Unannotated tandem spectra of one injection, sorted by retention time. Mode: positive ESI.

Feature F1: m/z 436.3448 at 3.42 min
436.3453   100, 391.2823   61, 149.0222   61, 419.3801   14, 418.3811   13, 71.0912   7, 404.3744   6, 251.0461   3, 95.0850   3, 57.0747   2, 167.0342   2, 89.0602   2.

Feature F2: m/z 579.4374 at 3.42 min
579.4370   100, 301.1402   12, 561.4855   12, 543.4742   4, 525.4749   2, 184.0723   1, 519.2962   1, 349.2731   1, 299.2546   1, 293.2522   1, 152.1166   1, 577.6800   1, 137.1310   1, 149.1314   1.

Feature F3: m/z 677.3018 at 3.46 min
617.1841   100, 617.3898   75, 617.4393   75, 675.0551   21, 645.4864   21, 421.2192   11.

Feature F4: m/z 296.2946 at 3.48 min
296.2947   100, 149.0223   96, 279.1576   13, 184.0180   6, 205.0846   6, 166.0059   5, 121.0271   4, 150.0244   4, 279.2266   3, 279.1792   2.

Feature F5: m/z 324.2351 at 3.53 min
324.2358   100, 264.2680   32, 112.0754   26, 294.2814   21, 146.0622   20, 149.0236   17, 123.1153   7, 69.0700   5, 205.0868   4, 266.2848   3, 279.1575   3, 186.0928   2, 109.0980   2, 67.0562   1, 179.1764   1, 57.0710   1, 81.0688   1, 95.0856   1, 121.0280   1, 97.0990   1, 88.1098   1.

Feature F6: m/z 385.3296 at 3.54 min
385.3340   100, 156.9601   5, 57.0699   5, 264.9542   3, 368.1939   3, 325.0058   3, 71.0865   2, 67.0533   2, 123.0392   2, 83.0504   1, 220.9670   1, 88.1135   1.

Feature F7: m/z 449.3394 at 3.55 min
59.0619   100, 413.3336   14, 431.3600   12, 417.3040   10, 279.2293   9, 307.2255   6, 135.1201   6, 297.2471   6, 431.3805   5, 347.2974   4, 213.1873   3, 179.1111   3, 321.2397   2.

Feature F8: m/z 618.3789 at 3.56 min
618.3782   100, 88.1120   31, 506.1982   8, 562.2592   5, 400.1481   3, 559.1675   3, 441.3253   3, 438.2042   1, 531.2762   1, 184.0751   1, 119.0841   1, 276.0994   1, 600.4582   1, 562.2924   1, 532.9507   1.

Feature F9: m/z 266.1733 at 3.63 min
266.1725   100, 150.0260   54, 149.0229   40, 206.0895   7, 121.0263   6, 115.0771   3, 224.1427   3, 224.0985   3, 123.0813   2, 122.0293   2, 191.0662   2, 193.9755   2, 123.0187   2, 249.1078   2, 81.0694   2, 125.0574   2, 207.1137   1, 207.1503   1, 205.0876   1, 192.0686   1, 181.0165   1, 101.0613   1, 192.9594   1, 150.0462   1.

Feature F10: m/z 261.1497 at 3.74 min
98.9748   100, 160.0336   54, 159.0337   54, 141.0013   25, 99.9804   19, 177.0455   18, 177.0086   16, 140.0002   14, 116.9159   13, 158.9991   11, 201.0306   4.

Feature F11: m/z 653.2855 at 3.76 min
653.2828   100, 597.2200   28, 541.1568   13, 636.3297   3, 329.0971   3, 409.0630   2, 580.2662   2, 485.0966   2, 413.2622   2, 593.3861   2, 651.1785   1, 385.1582   1, 533.1815   1, 352.9990   1, 636.2882   1, 597.2971   1.

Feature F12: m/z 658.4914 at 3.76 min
658.4888   100, 177.0896   37, 459.2568   5, 133.0636   3, 598.4244   3.

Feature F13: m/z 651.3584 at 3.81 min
651.3597   100, 595.2946   11, 353.1879   11, 634.3211   3, 539.2345   3, 165.0301   3, 591.4371   2, 297.1266   2, 261.1105   2, 591.3707   1, 649.2496   1, 241.0663   1, 184.0735   1, 633.7452   1.

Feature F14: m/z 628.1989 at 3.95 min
371.1020   100, 355.0704   90, 628.1966   51, 445.1205   28, 223.0628   25, 281.0504   17, 429.0904   16, 266.9982   16, 341.0174   16, 297.0825   10, 593.1583   7, 611.1667   6, 611.3216   5, 207.0329   5, 285.0083   4, 389.1139   4, 299.0637   3, 73.0475   3, 241.0732   3, 359.0288   2, 149.0440   2, 546.3614   2, 225.0404   2.

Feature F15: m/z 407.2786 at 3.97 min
407.2776   100, 363.2886   8, 175.1464   1, 389.3374   1, 347.2883   1, 69.0714   1, 97.0992   1, 389.3862   1.

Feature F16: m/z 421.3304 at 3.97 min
421.3282   100, 403.3631   6, 256.9583   5, 338.9709   4, 275.0107   3, 256.9991   3, 184.0729   2, 324.0042   2, 301.2077   2, 198.9572   2, 326.0461   1, 300.9855   1, 69.0738   1.

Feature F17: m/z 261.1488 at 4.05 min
98.9745   100, 140.0023   41, 160.0339   34, 159.0322   26, 201.0616   24, 99.9801   19, 141.0049   18, 159.9964   15, 158.9977   10, 159.1143   7, 178.0441   3, 140.9665   3, 141.0519   3, 116.9856   3.

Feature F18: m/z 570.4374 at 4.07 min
570.4393   100, 177.0900   73, 371.2101   13, 413.2641   4, 133.0634   3, 553.4691   2.

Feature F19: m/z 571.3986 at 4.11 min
571.3984   100, 413.2674   21, 177.0897   7, 178.0929   4, 301.1393   1, 372.2097   1, 554.4880   1, 569.5620   1, 490.4724   1, 133.0637   1, 536.4798   1, 518.4662   1, 371.2085   1.

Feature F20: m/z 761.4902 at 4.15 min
761.4863   100, 219.1740   86, 744.4612   8, 743.5453   5, 179.1053   4, 184.0729   4, 688.3990   4.

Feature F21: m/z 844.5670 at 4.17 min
785.4745   100, 661.4810   91, 826.5860   31, 184.0721   23, 808.5879   19, 676.4554   4, 826.6486   3.

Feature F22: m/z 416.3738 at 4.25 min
416.3766   100, 399.3417   43, 399.3208   39, 135.0801   26, 119.0842   25, 381.3726   22, 314.2089   10, 120.0888   9, 120.0973   9, 88.1136   8, 371.3124   5, 297.2755   5, 184.0716   4, 184.0850   4.

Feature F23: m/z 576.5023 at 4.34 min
559.4719   100, 279.2315   47, 541.4654   19, 523.4529   9, 291.2324   3, 447.3417   3, 417.3723   3, 149.1331   3, 209.1561   3, 305.2512   2, 307.2666   2, 137.1295   2, 295.2203   2, 461.3655   2, 95.0859   2, 429.3764   2.

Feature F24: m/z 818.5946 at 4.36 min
818.5900   100, 800.5817   25, 759.4589   23, 184.0727   20, 635.4655   14, 782.5717   1, 815.8729   1.

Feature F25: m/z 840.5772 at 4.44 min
840.5773   100, 781.5021   18, 657.5069   12, 184.0718   2, 822.5695   2, 837.8693   1.

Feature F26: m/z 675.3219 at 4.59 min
675.3181   100, 184.0718   37, 185.0746   12, 186.0757   6, 657.5231   4, 338.3382   2, 86.0963   1, 124.9995   1.

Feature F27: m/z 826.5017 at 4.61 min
826.4991   100, 808.5790   35, 184.0720   10, 608.3290   3, 390.1644   2, 185.0751   1, 767.5057   1, 186.0770   1.

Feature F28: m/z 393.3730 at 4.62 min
149.0227   100, 393.3713   94, 150.0260   88, 151.0271   63, 109.1002   58, 168.0364   13, 67.0558   12, 169.0376   11, 280.1606   9, 281.1641   8, 267.2649   8, 167.0339   6, 114.1337   5, 71.0863   5, 123.1189   4, 121.0279   4, 57.0708   4, 375.3278   3, 81.0696   3, 95.0864   2.

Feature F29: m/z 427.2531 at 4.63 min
427.2517   100, 178.9998   19, 164.9843   12, 247.0640   11, 194.9950   7, 180.9787   4, 261.0814   3, 265.0741   2, 263.0580   2, 262.9807   2, 317.1767   1, 196.9754   1, 344.9814   1, 210.9915   1, 392.3519   1, 197.0130   1, 329.1413   1, 111.0410   1, 409.3734   1, 261.0626   1, 213.0060   1, 185.1153   1, 347.1570   1.

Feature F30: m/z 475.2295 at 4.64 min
419.1656   100, 475.2294   49, 418.1620   26, 363.1019   9, 147.0206   8, 417.1601   6, 363.1975   5, 362.1037   5, 419.2602   4, 210.9908   4, 148.0225   4, 147.1165   3, 307.1096   3, 362.1968   3, 419.2372   3, 251.0446   2, 306.0359   2, 148.1197   2, 361.0979   2, 363.1721   2, 418.2616   2, 231.0051   2, 149.0253   2.

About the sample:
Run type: pooled QC
Study: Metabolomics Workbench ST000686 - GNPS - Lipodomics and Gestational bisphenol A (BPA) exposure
